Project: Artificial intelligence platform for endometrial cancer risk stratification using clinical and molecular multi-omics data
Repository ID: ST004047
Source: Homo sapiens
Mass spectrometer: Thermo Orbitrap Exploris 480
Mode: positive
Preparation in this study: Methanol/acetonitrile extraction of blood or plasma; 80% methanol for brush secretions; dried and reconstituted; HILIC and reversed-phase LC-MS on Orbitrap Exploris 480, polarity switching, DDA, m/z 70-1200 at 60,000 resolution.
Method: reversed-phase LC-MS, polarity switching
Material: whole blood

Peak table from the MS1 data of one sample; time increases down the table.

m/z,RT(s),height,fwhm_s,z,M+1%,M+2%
229.180,395,6.9e5,3,-,-,-
109.101,395,6.5e5,5,-,-,-
275.126,395,5.4e5,3,-,-,-
472.303,396,4.3e6,4,1,28,-
432.311,396,2.2e6,4,1,40,-
494.285,396,1.5e6,3,1,32,-
235.133,396,6.5e5,5,-,-,-
948.225,396,6.0e5,8,-,-,-
303.218,396,5.7e5,4,-,-,-
948.365,396,5.1e5,10,-,-,-
325.199,396,5.0e5,3,-,-,-
674.037,396,4.5e5,3,-,-,-
307.053,396,3.9e6,5,1,12,-
547.153,396,2.4e6,3,1,25,-
569.135,396,1.9e6,3,1,31,-
591.116,396,1.7e6,3,-,-,-
300.199,396,1.7e6,3,-,-,-
484.290,396,1.2e6,5,-,-,-
301.045,396,1.2e6,4,-,-,-
489.246,396,9.3e5,4,-,-,-
608.091,396,8.4e5,4,-,-,-
511.228,396,7.7e5,3,-,-,-
586.110,396,7.7e5,3,-,-,-
339.268,396,7.5e5,4,-,-,-
283.174,396,7.1e5,6,-,-,-
652.055,396,6.9e5,5,-,-,-
255.211,396,6.8e5,4,-,-,-
241.107,396,6.7e5,3,-,-,-
454.316,396,5.1e5,3,-,-,-
450.321,396,5.1e5,3,-,-,-
283.154,397,4.0e6,3,-,-,-
525.172,397,1.5e6,3,-,-,-
195.102,397,1.3e6,3,-,-,-
241.081,397,9.6e5,4,-,-,-
163.075,397,9.2e5,3,-,-,-
323.027,397,7.0e5,4,-,-,-
332.316,397,6.4e5,3,-,-,-
265.144,397,4.2e5,3,-,-,-
459.130,398,3.5e6,5,1,25,32
207.092,398,2.6e6,5,1,13,-
